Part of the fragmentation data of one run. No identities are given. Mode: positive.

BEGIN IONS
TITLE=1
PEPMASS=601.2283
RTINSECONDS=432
102.0708 5
133.0902 15
149.0664 8
177.1228 5
233.0885 173
234.0920 20
261.1210 12
365.1504 21
381.1108 216
382.1145 44
383.1147 6
409.1431 6
421.1440 5
479.1871 139
480.1907 31
599.3772 11
601.2275 999
END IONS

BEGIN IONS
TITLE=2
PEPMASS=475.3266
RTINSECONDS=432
121.1065 22
133.0912 49
154.0942 29
177.1191 31
405.1795 27
472.3169 195
472.8186 186
473.3636 999
475.3247 823
END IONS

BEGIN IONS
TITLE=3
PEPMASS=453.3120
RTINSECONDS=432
89.0604 42
133.0920 62
151.0798 30
161.0691 45
190.9621 31
233.0793 31
251.0663 66
251.0898 43
277.1064 37
289.1807 28
428.7895 44
450.3019 355
450.8030 287
451.3074 140
451.8077 33
453.3115 999
END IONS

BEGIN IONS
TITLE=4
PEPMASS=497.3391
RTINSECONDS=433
89.0632 47
133.0900 78
241.2288 15
247.2152 19
261.1238 16
277.1097 27
333.2068 23
340.2383 18
494.2654 18
494.3273 117
494.8344 121
495.3350 41
495.8310 15
497.3392 999
END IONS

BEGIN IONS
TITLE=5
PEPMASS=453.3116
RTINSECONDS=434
89.0613 106
133.0878 58
144.0794 25
177.0638 31
177.1179 32
207.0593 28
218.1107 36
241.2302 36
251.0676 38
251.0912 55
267.0644 28
275.1170 32
277.1037 62
345.2412 26
371.2228 25
428.2821 45
450.3042 307
450.8052 221
451.2841 89
451.8047 28
453.3104 999
END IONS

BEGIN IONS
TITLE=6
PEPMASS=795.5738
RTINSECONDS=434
133.0903 9
793.5073 5
793.5635 11
795.5737 999
END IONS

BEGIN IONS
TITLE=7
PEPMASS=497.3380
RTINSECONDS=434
89.0633 47
111.1210 18
133.0903 46
154.0919 19
177.1208 25
241.2263 31
251.0877 17
261.1203 20
277.1103 17
318.2184 26
433.2059 19
472.8184 19
494.3284 184
494.8314 135
495.3305 67
497.3379 999
END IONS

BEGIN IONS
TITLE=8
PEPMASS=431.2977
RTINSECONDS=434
73.0303 23
89.0620 35
133.0906 27
149.0640 33
207.0613 26
215.0317 28
233.0814 30
251.0928 29
277.1075 31
406.2713 32
428.2888 222
428.7889 258
429.2307 23
429.3368 999
431.2984 304
END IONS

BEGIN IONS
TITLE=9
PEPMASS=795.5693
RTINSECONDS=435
133.0891 7
792.6248 5
793.5544 7
795.5696 999
END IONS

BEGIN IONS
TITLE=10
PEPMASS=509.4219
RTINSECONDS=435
85.1007 21
89.0619 78
133.0902 115
177.1182 39
507.3453 999
END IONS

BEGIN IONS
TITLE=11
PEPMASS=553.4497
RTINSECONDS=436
89.0621 101
133.0898 215
177.1179 76
371.2397 32
509.4218 21
551.3742 999
END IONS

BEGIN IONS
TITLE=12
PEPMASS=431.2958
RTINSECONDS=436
89.0607 92
102.0718 40
133.0881 46
163.0326 43
227.1122 46
233.0784 53
251.0916 68
277.0996 55
406.2771 52
406.7749 44
428.2867 576
428.7879 371
429.3320 999
431.2948 540
END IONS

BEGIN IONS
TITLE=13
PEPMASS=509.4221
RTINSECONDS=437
89.0615 130
113.1372 21
133.0908 175
134.0906 21
177.1185 52
507.3456 999
END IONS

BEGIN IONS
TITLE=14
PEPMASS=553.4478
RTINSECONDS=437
71.0859 23
85.1024 34
89.0624 376
99.1187 25
117.0945 41
127.1538 41
133.0897 338
144.0805 39
177.1194 134
178.1233 23
221.1412 41
261.1195 28
318.2220 37
327.2126 38
337.1201 26
371.2380 52
519.3510 36
527.3353 26
527.8297 25
528.8287 23
550.3704 29
551.3712 999
END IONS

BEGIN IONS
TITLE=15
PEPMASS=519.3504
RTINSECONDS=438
516.3366 48
516.8425 44
517.3873 999
519.3478 505
END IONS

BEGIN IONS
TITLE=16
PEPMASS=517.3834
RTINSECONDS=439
89.0614 6
133.0901 18
177.1180 9
514.3240 13
514.8220 7
515.3295 9
515.3754 12
517.3875 999
END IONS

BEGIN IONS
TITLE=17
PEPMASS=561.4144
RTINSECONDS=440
105.0353 18
133.0890 13
163.0805 42
177.1178 8
252.1743 11
261.2339 9
384.2594 7
403.2433 8
558.3535 59
558.8606 56
559.3583 25
561.4153 999
END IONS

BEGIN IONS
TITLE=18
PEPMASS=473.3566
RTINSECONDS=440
85.1040 8
89.0614 16
117.0954 7
133.0904 11
177.1201 6
251.0843 7
261.1189 5
277.1031 6
450.2990 9
470.2953 6
471.3519 7
473.3597 999
END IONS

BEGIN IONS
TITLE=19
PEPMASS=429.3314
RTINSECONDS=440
89.0623 7
163.0333 5
177.1176 5
207.0536 5
251.0877 6
277.1037 11
365.1557 7
406.2696 10
407.2748 6
429.3323 999
END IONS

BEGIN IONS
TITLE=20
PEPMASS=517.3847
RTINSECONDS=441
89.0594 16
133.0897 26
311.2696 10
494.3430 9
514.3356 23
515.3333 31
515.3812 28
517.3868 999
END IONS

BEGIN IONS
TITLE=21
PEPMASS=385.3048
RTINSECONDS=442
161.0677 17
163.0339 19
181.0450 26
183.0877 21
196.0936 19
207.0617 58
225.0762 18
230.1622 20
233.0776 27
251.0856 61
252.0889 19
277.1035 59
293.1554 18
321.1379 26
362.2443 57
362.7417 18
365.1681 23
385.3043 999
END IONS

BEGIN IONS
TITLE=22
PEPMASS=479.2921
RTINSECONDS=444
89.0620 24
109.0087 25
133.0904 55
137.0039 437
147.0254 37
155.0164 29
173.0064 24
177.1153 20
191.0169 195
193.0688 51
201.0019 107
219.0125 999
220.0146 82
237.0244 91
275.0778 82
293.0865 78
349.1508 76
476.3239 21
477.3327 51
END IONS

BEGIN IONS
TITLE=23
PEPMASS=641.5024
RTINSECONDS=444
85.1039 20
89.0620 107
133.0895 164
177.1189 72
325.2094 999
326.2124 180
327.2157 37
337.1160 649
338.1180 127
341.1850 22
END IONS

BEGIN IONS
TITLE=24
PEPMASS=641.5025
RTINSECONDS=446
85.1024 27
89.0625 159
117.0922 24
133.0889 255
177.1177 147
183.2160 41
221.1482 22
271.2767 21
325.2092 999
326.2139 174
327.2159 36
337.1153 597
338.1187 130
339.1247 32
355.2276 22
428.2825 79
428.7847 43
638.3966 23
639.4362 31
END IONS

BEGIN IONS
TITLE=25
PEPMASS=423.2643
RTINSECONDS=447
134.9881 115
152.9994 470
162.9842 330
180.9954 999
181.9989 48
199.0067 157
237.0600 43
END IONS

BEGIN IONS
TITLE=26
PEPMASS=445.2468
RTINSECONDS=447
177.0340 28
179.0739 125
259.0427 119
287.1120 29
315.1072 147
316.1102 22
333.1178 98
343.1762 38
371.1708 31
389.1823 200
390.1860 41
443.3484 999
445.2465 434
END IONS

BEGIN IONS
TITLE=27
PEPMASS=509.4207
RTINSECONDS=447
85.1029 46
89.0615 452
133.0889 527
134.0930 41
177.1183 188
180.9960 87
183.2201 45
205.0946 51
228.9854 40
257.0570 73
274.1891 60
285.0495 70
296.2019 999
296.7036 279
297.2038 60
327.2127 109
341.1131 53
367.0941 135
385.1078 129
441.1695 239
459.1832 51
507.3399 105
END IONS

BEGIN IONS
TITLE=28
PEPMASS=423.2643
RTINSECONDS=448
134.9879 107
152.9996 531
162.9843 364
180.9955 999
181.9989 47
199.0067 164
237.0601 46
END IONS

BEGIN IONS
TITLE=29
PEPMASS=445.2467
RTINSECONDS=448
179.0741 42
259.0428 43
315.1067 54
333.1183 34
389.1828 75
443.3484 999
445.2466 157
END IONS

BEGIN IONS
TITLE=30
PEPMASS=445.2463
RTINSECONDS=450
179.0744 30
259.0428 26
315.1071 35
333.1182 24
389.1825 46
443.3482 999
445.2457 101
END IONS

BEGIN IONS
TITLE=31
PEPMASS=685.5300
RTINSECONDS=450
85.1039 60
89.0613 299
113.1350 88
127.1522 64
133.0897 815
134.0918 87
177.1179 354
183.2169 167
221.1456 75
227.2409 60
315.3010 50
355.2858 58
389.1813 106
445.2471 999
446.2488 185
447.2480 45
619.4612 52
636.4326 70
682.4130 52
682.4677 55
683.4467 71
685.5259 50
END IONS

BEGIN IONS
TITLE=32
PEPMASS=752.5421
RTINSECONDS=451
445.2451 58
446.2480 75
447.2514 56
752.5424 999
END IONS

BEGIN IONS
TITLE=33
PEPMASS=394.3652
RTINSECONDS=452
85.1037 390
89.0617 704
133.0901 999
145.1065 190
149.0658 212
151.1034 273
177.1188 246
195.1300 726
230.9453 207
END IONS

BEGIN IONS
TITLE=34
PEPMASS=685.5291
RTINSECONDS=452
87.0471 54
89.0617 251
113.1356 51
133.0895 755
134.0941 61
149.0595 50
177.1183 336
178.1281 61
183.2169 149
315.3045 50
389.1797 112
445.0488 54
445.2476 999
446.2480 190
447.2436 78
472.3096 76
619.4545 58
636.4198 94
653.4037 63
682.4112 85
683.4067 77
683.4451 99
END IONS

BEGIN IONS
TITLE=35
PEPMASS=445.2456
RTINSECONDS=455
179.0734 40
259.0425 37
315.1063 45
333.1182 28
389.1815 62
443.3471 999
445.2453 134
END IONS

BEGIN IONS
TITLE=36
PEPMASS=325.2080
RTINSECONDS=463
179.0077 67
183.0838 73
186.2274 999
187.2296 100
197.0155 62
325.2082 484
END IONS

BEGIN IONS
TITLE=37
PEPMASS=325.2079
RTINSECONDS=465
184.2131 97
186.2268 999
187.2305 80
325.2094 325
END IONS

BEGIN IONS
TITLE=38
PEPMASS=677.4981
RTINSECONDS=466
337.1136 208
338.1180 50
365.1465 477
366.1499 108
631.4007 10
675.4763 14
677.4980 999
END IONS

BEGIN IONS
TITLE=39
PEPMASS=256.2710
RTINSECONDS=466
102.0942 171
115.9686 51
256.2712 999
END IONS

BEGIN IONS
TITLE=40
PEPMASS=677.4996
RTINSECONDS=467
337.1136 269
338.1181 63
365.1458 599
366.1511 101
675.4686 17
677.4987 999
END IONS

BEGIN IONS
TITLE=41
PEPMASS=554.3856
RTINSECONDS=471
133.0900 16
522.3596 15
551.3772 71
552.3074 14
554.3850 999
END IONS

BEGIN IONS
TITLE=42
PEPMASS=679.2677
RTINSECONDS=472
337.1132 493
338.1181 115
365.1463 999
366.1497 225
367.1543 25
677.4984 884
END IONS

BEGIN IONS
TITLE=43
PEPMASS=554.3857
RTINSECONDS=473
551.3322 14
551.3748 48
551.8850 18
552.3654 14
554.3858 999
END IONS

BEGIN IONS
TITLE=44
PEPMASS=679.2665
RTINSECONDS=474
337.1140 496
338.1167 104
365.1463 999
366.1497 203
367.1542 28
677.4972 763
END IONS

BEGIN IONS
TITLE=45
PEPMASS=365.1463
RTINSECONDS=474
105.0342 50
243.1065 74
365.1445 999
END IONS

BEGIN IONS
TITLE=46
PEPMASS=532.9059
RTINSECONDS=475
99.0839 52
117.0931 105
175.1368 61
530.3699 52
531.4011 999
END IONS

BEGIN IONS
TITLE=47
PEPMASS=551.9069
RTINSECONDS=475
175.1403 81
337.1201 78
389.2592 63
549.3922 999
550.3952 343
END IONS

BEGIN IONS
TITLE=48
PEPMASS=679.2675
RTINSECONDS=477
337.1133 492
338.1170 81
365.0749 21
365.1464 999
366.1490 231
367.1508 38
677.4978 410
END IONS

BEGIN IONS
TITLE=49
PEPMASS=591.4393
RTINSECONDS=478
411.3728 999
412.3763 333
413.3804 47
429.3834 46
589.4426 444
591.4440 37
END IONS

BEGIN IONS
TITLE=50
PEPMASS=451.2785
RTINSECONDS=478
239.1616 47
449.3123 999
451.2755 301
END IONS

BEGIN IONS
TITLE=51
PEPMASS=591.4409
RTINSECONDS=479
411.3731 999
412.3760 347
413.3790 62
429.3875 50
589.4427 833
591.4492 73
END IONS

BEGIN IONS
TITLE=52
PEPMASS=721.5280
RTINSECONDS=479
337.1177 39
718.9737 29
719.3716 31
719.4839 38
721.5231 999
END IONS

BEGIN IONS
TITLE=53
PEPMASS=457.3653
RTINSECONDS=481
95.0870 22
121.1034 20
123.1210 17
135.1192 42
149.1376 40
175.1520 39
187.1546 20
193.1656 47
215.1458 18
233.1580 19
241.1677 25
403.3449 47
409.3617 20
421.3560 230
422.3635 93
423.3603 27
437.3507 63
438.3503 39
439.3710 142
440.3674 22
455.3641 638
457.3625 999
END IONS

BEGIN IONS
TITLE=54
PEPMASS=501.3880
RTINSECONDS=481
261.1181 35
499.3599 24
501.3886 999
END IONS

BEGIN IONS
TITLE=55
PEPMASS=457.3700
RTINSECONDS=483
135.1203 111
175.1540 105
191.1836 114
205.1625 108
215.1514 183
283.2096 128
421.3563 883
422.3610 297
437.3514 177
438.3509 228
439.3715 291
440.3635 145
455.2984 105
455.3598 999
END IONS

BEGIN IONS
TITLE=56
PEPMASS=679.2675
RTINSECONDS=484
337.1143 414
338.1166 91
365.1465 999
366.1490 198
367.1541 44
676.4351 29
677.4951 212
END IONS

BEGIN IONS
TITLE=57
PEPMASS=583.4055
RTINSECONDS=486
117.0928 12
133.0906 19
267.1634 17
331.2175 14
337.1133 12
558.0339 13
580.3657 13
580.3974 18
580.8981 18
581.3019 14
581.3895 22
583.4050 999
END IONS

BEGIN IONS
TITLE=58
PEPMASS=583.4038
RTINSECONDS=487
133.0874 11
175.1345 9
267.1652 12
337.1139 18
365.1500 10
371.2426 9
558.0230 12
563.3867 11
580.3873 17
580.8948 9
581.4079 11
583.4050 999
END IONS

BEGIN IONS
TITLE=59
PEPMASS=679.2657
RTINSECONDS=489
337.1132 415
338.1182 104
365.1447 999
366.1473 218
367.1519 25
677.4991 86
END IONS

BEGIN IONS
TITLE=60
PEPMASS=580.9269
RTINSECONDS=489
117.0903 375
180.9931 578
235.0045 736
244.9937 490
263.0013 999
267.1619 435
337.1145 384
389.2589 684
447.3022 759
563.3806 361
577.3946 389
579.3701 851
END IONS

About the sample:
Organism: Homo sapiens
Instrument: maXis
Preparation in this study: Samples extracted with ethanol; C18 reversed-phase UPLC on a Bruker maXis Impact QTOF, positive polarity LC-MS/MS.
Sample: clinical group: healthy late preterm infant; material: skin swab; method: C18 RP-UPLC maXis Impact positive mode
